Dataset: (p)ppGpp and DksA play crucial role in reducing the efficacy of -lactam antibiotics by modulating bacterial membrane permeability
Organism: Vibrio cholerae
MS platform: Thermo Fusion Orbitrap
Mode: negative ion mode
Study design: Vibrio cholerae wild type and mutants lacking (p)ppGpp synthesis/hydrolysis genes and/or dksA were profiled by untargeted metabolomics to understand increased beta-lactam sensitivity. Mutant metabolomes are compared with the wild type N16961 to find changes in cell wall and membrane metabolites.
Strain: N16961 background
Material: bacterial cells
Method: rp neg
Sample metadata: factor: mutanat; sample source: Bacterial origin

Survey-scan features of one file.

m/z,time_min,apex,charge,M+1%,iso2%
220.984,11.37,6.0e3,-,-,-
527.015,11.37,5.8e3,-,-,-
428.998,11.37,5.7e3,-,-,-
381.019,11.37,5.7e3,-,-,-
404.998,11.37,5.3e3,-,-,-
777.596,11.40,1.5e4,1,66,-
255.026,11.40,1.4e4,-,-,-
268.986,11.40,1.3e4,-,-,-
218.989,11.40,1.2e4,-,-,-
351.009,11.40,1.2e4,-,-,-
418.996,11.40,1.1e4,-,-,-
279.007,11.40,9.8e3,-,-,-
433.012,11.40,8.9e3,-,-,-
481.029,11.40,7.3e3,-,-,-
367.003,11.40,7.2e3,-,-,-
563.032,11.40,7.2e3,-,-,-
371.015,11.40,6.9e3,-,-,-
465.305,11.40,6.9e3,-,-,-
468.993,11.40,6.8e3,-,-,-
631.003,11.40,6.5e3,-,-,-
615.045,11.40,6.5e3,-,-,-
551.014,11.40,6.4e3,-,-,-
377.004,11.40,6.1e3,-,-,-
550.995,11.40,6.0e3,-,-,-
236.979,11.40,5.8e3,-,-,-
159.007,11.43,1.7e4,-,-,-
369.000,11.43,1.3e4,-,-,-
386.990,11.43,1.1e4,-,-,-
224.996,11.43,9.6e3,-,-,-
572.998,11.43,8.2e3,-,-,-
415.021,11.43,7.8e3,-,-,-
447.027,11.43,7.7e3,-,-,-
497.005,11.43,7.4e3,-,-,-
174.999,11.43,7.1e3,-,-,-
301.012,11.43,7.1e3,-,-,-
399.026,11.43,6.3e3,-,-,-
495.008,11.43,6.1e3,-,-,-
421.011,11.43,6.0e3,-,-,-
495.028,11.43,5.7e3,-,-,-
487.001,11.43,5.6e3,-,-,-
433.048,11.43,5.4e3,-,-,-
687.008,11.43,5.2e3,-,-,-
488.999,11.43,5.1e3,-,-,-
485.024,11.43,4.7e3,-,-,-
320.998,11.46,1.2e4,-,-,-
90.995,11.46,8.3e3,-,-,-
290.988,11.46,8.1e3,-,-,-
287.033,11.46,8.0e3,-,-,-
430.996,11.46,7.4e3,-,-,-
274.996,11.46,6.9e3,-,-,-
267.010,11.46,6.1e3,-,-,-
445.011,11.46,6.0e3,-,-,-
545.005,11.46,5.3e3,-,-,-
541.012,11.46,5.0e3,-,-,-
407.188,11.49,1.5e4,-,-,-
170.987,11.49,1.2e4,-,-,-
303.007,11.49,1.1e4,-,-,-
271.001,11.49,1.0e4,-,-,-
420.992,11.49,8.4e3,-,-,-
540.992,11.49,8.1e3,-,-,-
617.005,11.49,7.0e3,-,-,-
595.022,11.49,6.8e3,-,-,-
398.990,11.49,6.5e3,-,-,-
400.985,11.49,6.0e3,-,-,-
471.008,11.49,4.7e3,-,-,-
218.988,11.52,1.2e4,-,-,-
319.003,11.52,1.1e4,-,-,-
262.992,11.52,1.1e4,-,-,-
431.032,11.52,7.2e3,-,-,-
221.004,11.52,6.8e3,-,-,-
240.974,11.52,6.7e3,-,-,-
560.999,11.52,5.5e3,-,-,-
158.987,11.52,5.2e3,-,-,-
286.992,11.52,4.9e3,-,-,-
294.982,11.55,1.6e4,-,-,-
789.421,11.55,1.2e4,-,-,-
463.022,11.55,8.0e3,-,-,-
399.010,11.55,6.6e3,-,-,-
429.017,11.55,5.6e3,-,-,-
613.029,11.55,5.6e3,-,-,-
366.983,11.55,5.3e3,-,-,-
704.487,11.58,1.2e4,-,-,-
401.006,11.58,1.1e4,-,-,-
533.005,11.58,9.2e3,-,-,-
142.992,11.58,9.1e3,-,-,-
236.996,11.58,7.2e3,-,-,-
657.451,11.58,6.9e3,-,-,-
325.009,11.58,6.6e3,-,-,-
205.009,11.58,6.4e3,-,-,-
269.002,11.58,6.2e3,-,-,-
274.993,11.58,5.6e3,-,-,-
255.006,11.58,5.3e3,-,-,-
623.537,11.58,5.0e3,-,-,-
245.002,11.60,1.6e4,-,-,-
90.993,11.60,1.4e4,-,-,-
91.014,11.60,1.1e4,-,-,-
236.999,11.60,9.3e3,-,-,-
188.998,11.60,8.3e3,-,-,-
182.989,11.60,7.9e3,-,-,-
688.719,11.60,7.3e3,-,-,-
503.015,11.60,6.6e3,-,-,-
533.042,11.60,6.6e3,-,-,-
426.982,11.60,5.9e3,-,-,-
508.986,11.60,5.7e3,-,-,-
685.482,11.60,5.4e3,-,-,-
349.029,11.60,5.3e3,-,-,-
367.231,11.63,1.3e4,-,-,-
250.995,11.63,1.2e4,-,-,-
303.200,11.63,1.1e4,-,-,-
315.007,11.63,9.1e3,-,-,-
269.006,11.63,8.8e3,-,-,-
173.082,11.63,8.7e3,-,-,-
173.003,11.63,8.5e3,-,-,-
128.997,11.63,7.8e3,-,-,-
130.929,11.63,6.6e3,-,-,-
205.029,11.63,5.9e3,-,-,-
88.004,11.63,5.4e3,-,-,-
645.019,11.63,5.4e3,-,-,-
90.028,11.63,5.0e3,-,-,-
365.024,11.63,5.0e3,-,-,-
443.015,11.63,4.4e3,-,-,-
192.989,11.66,1.6e4,-,-,-
218.989,11.66,1.5e4,-,-,-
300.992,11.66,1.3e4,-,-,-
385.010,11.66,1.1e4,-,-,-
419.032,11.66,9.8e3,-,-,-
272.981,11.66,9.7e3,-,-,-
227.011,11.66,8.9e3,-,-,-
499.020,11.66,8.6e3,-,-,-
152.997,11.66,8.5e3,-,-,-
348.993,11.66,8.5e3,-,-,-
202.994,11.66,8.3e3,-,-,-
449.006,11.66,7.6e3,-,-,-
406.996,11.66,7.4e3,-,-,-
431.016,11.66,6.9e3,-,-,-
417.000,11.66,6.8e3,-,-,-
257.005,11.66,6.6e3,-,-,-
701.024,11.66,6.5e3,-,-,-
553.012,11.66,5.6e3,-,-,-
574.423,11.69,1.7e4,-,-,-
387.026,11.69,1.6e4,-,-,-
162.999,11.69,1.4e4,-,-,-
591.414,11.69,1.1e4,-,-,-
190.994,11.69,1.1e4,-,-,-
136.892,11.69,1.0e4,-,-,-
417.017,11.69,9.8e3,-,-,-
304.987,11.69,9.6e3,-,-,-
288.992,11.69,8.3e3,-,-,-
133.008,11.69,8.3e3,-,-,-
401.042,11.69,6.8e3,-,-,-
168.992,11.69,6.2e3,-,-,-
212.996,11.72,1.5e4,-,-,-
693.326,11.72,1.0e4,-,-,-
367.020,11.72,9.8e3,-,-,-
436.987,11.72,7.2e3,-,-,-
413.005,11.72,6.3e3,-,-,-
384.994,11.72,6.1e3,-,-,-
212.979,11.75,1.2e4,-,-,-
619.435,11.75,1.2e4,-,-,-
253.011,11.75,8.6e3,-,-,-
529.011,11.75,6.6e3,-,-,-
262.976,11.75,6.2e3,-,-,-
113.002,11.75,6.0e3,-,-,-
185.082,11.75,5.7e3,-,-,-
577.031,11.75,5.1e3,-,-,-
143.035,11.75,4.6e3,-,-,-
180.989,11.78,2.3e4,-,-,-
744.555,11.78,1.7e4,-,-,-
118.992,11.78,1.3e4,-,-,-
222.984,11.78,1.3e4,-,-,-
683.710,11.78,1.0e4,-,-,-
718.540,11.78,9.1e3,-,-,-
92.996,11.78,7.3e3,-,-,-
157.050,11.78,7.0e3,-,-,-
229.108,11.78,5.9e3,-,-,-
254.990,11.81,1.5e4,-,-,-
286.996,11.81,1.3e4,-,-,-
870.460,11.81,1.3e4,-,-,-
772.453,11.81,1.1e4,-,-,-
200.998,11.81,1.1e4,-,-,-
230.986,11.81,9.4e3,-,-,-
354.984,11.81,9.1e3,-,-,-
391.226,11.81,7.0e3,-,-,-
183.007,11.81,6.4e3,-,-,-
204.989,11.81,6.2e3,-,-,-
257.002,11.81,6.0e3,-,-,-
339.009,11.81,5.2e3,-,-,-
425.258,11.84,2.1e4,-,-,-
808.422,11.84,1.4e4,-,-,-
892.455,11.84,1.3e4,1,50,-
133.923,11.84,1.3e4,-,-,-
948.409,11.84,1.2e4,-,-,-
917.433,11.84,1.1e4,-,-,-
855.462,11.84,9.8e3,1,52,-
150.999,11.84,8.8e3,-,-,-
814.494,11.84,7.7e3,-,-,-
842.419,11.84,5.9e3,-,-,-
788.478,11.87,2.3e4,-,-,-
117.919,11.87,2.0e4,-,-,-
168.989,11.87,1.8e4,-,-,-
954.426,11.87,1.8e4,1,43,-
835.441,11.87,1.6e4,-,-,-
844.466,11.87,1.6e4,-,-,-
903.429,11.87,1.0e4,-,-,-
876.409,11.87,9.9e3,-,-,-
441.127,11.87,8.7e3,-,-,-
145.923,11.87,8.4e3,-,-,-
455.142,11.87,7.5e3,-,-,-
396.146,11.87,7.4e3,-,-,-
850.483,11.87,7.0e3,-,-,-
136.932,11.87,6.9e3,-,-,-
98.939,11.90,2.1e4,-,-,-
82.954,11.90,1.8e4,-,-,-
434.872,11.90,1.8e4,-,-,-
814.439,11.90,1.5e4,1,40,37
218.982,11.90,1.4e4,-,-,-
296.882,11.90,9.9e3,-,-,-
841.459,11.90,9.4e3,-,-,-
146.987,11.90,8.3e3,-,-,-
243.890,11.90,8.1e3,-,-,-
912.454,11.90,7.9e3,-,-,-
777.504,11.90,7.3e3,-,-,-
260.902,11.90,7.3e3,-,-,-
242.986,11.90,7.1e3,-,-,-
84.951,11.90,7.1e3,-,-,-
502.860,11.93,2.0e4,-,-,-
328.881,11.93,1.7e4,-,-,-
155.010,11.93,1.5e4,-,-,-
783.500,11.93,1.4e4,-,-,-
278.908,11.93,1.1e4,-,-,-
797.438,11.93,1.0e4,-,-,-
813.469,11.93,1.0e4,-,-,-
486.882,11.93,1.0e4,-,-,-
308.907,11.93,9.6e3,-,-,-
290.934,11.93,8.5e3,-,-,-
126.881,11.93,6.9e3,-,-,-
172.868,11.93,6.5e3,-,-,-
117.925,11.93,5.6e3,-,-,-
159.979,11.96,2.1e4,-,-,-
305.927,11.96,1.7e4,-,-,-
638.835,11.96,1.7e4,-,-,-
140.868,11.96,1.6e4,-,-,-
170.871,11.96,1.4e4,-,-,-
189.858,11.96,1.3e4,-,-,-
233.861,11.96,1.3e4,-,-,-
184.858,11.96,1.3e4,-,-,-
132.942,11.96,1.2e4,-,-,-
119.907,11.96,1.2e4,-,-,-
102.932,11.96,1.1e4,-,-,-
330.878,11.96,1.1e4,-,-,-
144.904,11.96,1.0e4,-,-,-
205.840,11.96,1.0e4,-,-,-
207.837,11.96,9.8e3,-,-,-
279.867,11.96,9.4e3,-,-,-
872.478,11.96,8.4e3,-,-,-
154.898,11.96,8.1e3,-,-,-
246.937,11.96,7.9e3,-,-,-
201.889,11.96,7.8e3,-,-,-
132.982,11.96,6.6e3,-,-,-
136.892,11.96,6.5e3,-,-,-
138.871,11.99,2.3e4,-,-,-
182.859,11.99,2.2e4,-,-,-
182.861,11.99,1.8e4,-,-,-
188.894,11.99,1.8e4,-,-,-
430.860,11.99,1.6e4,-,-,-
216.937,11.99,1.5e4,-,-,-
164.836,11.99,1.5e4,-,-,-
899.506,11.99,1.5e4,1,50,-
167.932,11.99,1.3e4,-,-,-
199.851,11.99,1.2e4,-,-,-
362.873,11.99,1.2e4,-,-,-
201.848,11.99,1.0e4,-,-,-
91.014,11.99,9.6e3,-,-,-
183.914,11.99,9.0e3,-,-,-
320.849,11.99,8.8e3,-,-,-
531.010,11.99,4.7e3,-,-,-
356.924,12.02,2.1e4,-,-,-
199.849,12.02,1.9e4,-,-,-
498.848,12.02,1.6e4,-,-,-
249.905,12.02,1.5e4,-,-,-
234.912,12.02,1.5e4,-,-,-
148.950,12.02,1.4e4,-,-,-
338.894,12.02,1.4e4,-,-,-
190.891,12.02,1.3e4,-,-,-
456.863,12.02,1.3e4,-,-,-
406.881,12.02,1.2e4,-,-,-
225.927,12.02,1.2e4,-,-,-
396.868,12.02,1.1e4,-,-,-
322.887,12.02,9.8e3,-,-,-
388.875,12.02,8.9e3,-,-,-
286.970,12.02,8.9e3,-,-,-
387.877,12.02,7.7e3,-,-,-
311.876,12.02,7.5e3,-,-,-
319.890,12.02,7.5e3,-,-,-
464.856,12.02,7.2e3,-,-,-
622.857,12.02,5.7e3,-,-,-
532.843,12.02,4.0e3,-,-,-
156.930,12.05,2.3e4,1,18,76
266.910,12.05,2.2e4,-,-,-
871.476,12.05,1.9e4,-,-,-
525.867,12.05,1.9e4,-,-,-
202.918,12.05,1.8e4,-,-,-
110.943,12.05,1.4e4,-,-,-
571.245,12.05,1.4e4,1,41,-
276.924,12.05,1.3e4,-,-,-
370.887,12.05,1.2e4,-,-,-
320.887,12.05,9.7e3,-,-,-
560.887,12.05,9.7e3,-,-,-
324.869,12.05,8.9e3,-,-,-
706.822,12.05,8.5e3,-,-,-
373.914,12.05,8.1e3,-,-,-
344.912,12.05,8.1e3,-,-,-
554.869,12.05,8.0e3,-,-,-
256.881,12.05,8.0e3,-,-,-
318.852,12.05,8.0e3,-,-,-
94.925,12.05,7.8e3,-,-,-
260.916,12.05,7.5e3,-,-,-
441.902,12.05,7.3e3,-,-,-
587.837,12.05,7.2e3,-,-,-
447.851,12.05,6.8e3,-,-,-
218.934,12.05,5.1e3,-,-,-
545.229,12.08,2.0e4,1,26,-
424.912,12.08,1.7e4,-,-,-
317.893,12.08,1.4e4,-,-,-
566.835,12.08,1.3e4,-,-,-
302.899,12.08,1.2e4,-,-,-
336.895,12.08,1.0e4,-,-,-
358.861,12.08,8.3e3,-,-,-
387.115,12.08,7.7e3,-,-,-
112.940,12.08,7.6e3,-,-,-
614.273,12.08,7.6e3,-,-,-
394.853,12.08,7.5e3,-,-,-
270.906,12.08,7.2e3,-,-,-
150.947,12.08,7.2e3,-,-,-
432.857,12.08,6.0e3,-,-,-
322.917,12.08,5.9e3,-,-,-
473.853,12.08,5.4e3,-,-,-
231.896,12.08,5.3e3,-,-,-
243.956,12.11,1.9e4,-,-,-
385.880,12.11,1.7e4,-,-,-
174.002,12.11,1.7e4,-,-,-
311.944,12.11,1.1e4,-,-,-
572.852,12.11,1.1e4,-,-,-
412.899,12.11,1.0e4,-,-,-
492.899,12.11,1.0e4,-,-,-
198.932,12.11,9.9e3,-,-,-
268.907,12.11,9.8e3,-,-,-
114.989,12.11,9.3e3,-,-,-
634.823,12.11,9.0e3,-,-,-
328.904,12.11,8.8e3,-,-,-
258.878,12.11,7.1e3,-,-,-
343.895,12.11,7.0e3,-,-,-
474.869,12.11,6.9e3,-,-,-
159.982,12.11,4.9e3,-,-,-
436.877,12.14,2.2e4,-,-,-
157.012,12.14,2.1e4,-,-,-
644.851,12.14,1.9e4,-,-,-
185.911,12.14,1.6e4,-,-,-
334.898,12.14,1.5e4,-,-,-
592.838,12.14,1.4e4,-,-,-
593.854,12.14,1.3e4,-,-,-
712.839,12.14,1.2e4,-,-,-
404.882,12.14,1.1e4,-,-,-
311.935,12.14,8.9e3,-,-,-
326.866,12.14,8.1e3,-,-,-
290.874,12.14,6.8e3,-,-,-
541.840,12.14,6.6e3,-,-,-
298.888,12.14,5.5e3,-,-,-
332.922,12.17,2.1e4,-,-,-
402.885,12.17,1.8e4,-,-,-
524.850,12.17,1.6e4,-,-,-
147.963,12.17,1.3e4,-,-,-
599.871,12.17,1.2e4,-,-,-
479.870,12.17,1.2e4,-,-,-
453.867,12.17,1.1e4,-,-,-
392.856,12.17,9.6e3,-,-,-
452.851,12.17,9.4e3,-,-,-
284.925,12.17,8.4e3,-,-,-
216.922,12.17,7.9e3,-,-,-
640.840,12.17,6.7e3,-,-,-
582.809,12.17,6.7e3,-,-,-
514.821,12.17,5.7e3,-,-,-
506.861,12.17,5.7e3,-,-,-
376.904,12.17,5.4e3,-,-,-
143.108,12.17,4.6e3,-,-,-
677.815,12.17,4.5e3,-,-,-
230.900,12.17,4.2e3,-,-,-
455.864,12.17,4.1e3,-,-,-
130.979,12.17,4.0e3,-,-,-
530.867,12.20,2.0e4,-,-,-
462.880,12.20,1.9e4,-,-,-
504.865,12.20,1.5e4,-,-,-
162.940,12.20,1.4e4,-,-,-
240.929,12.20,1.4e4,-,-,-
442.894,12.20,1.4e4,-,-,-
379.931,12.20,1.3e4,-,-,-
396.891,12.20,9.5e3,-,-,-
660.825,12.20,9.5e3,-,-,-
430.928,12.20,9.0e3,-,-,-
352.912,12.20,9.0e3,-,-,-
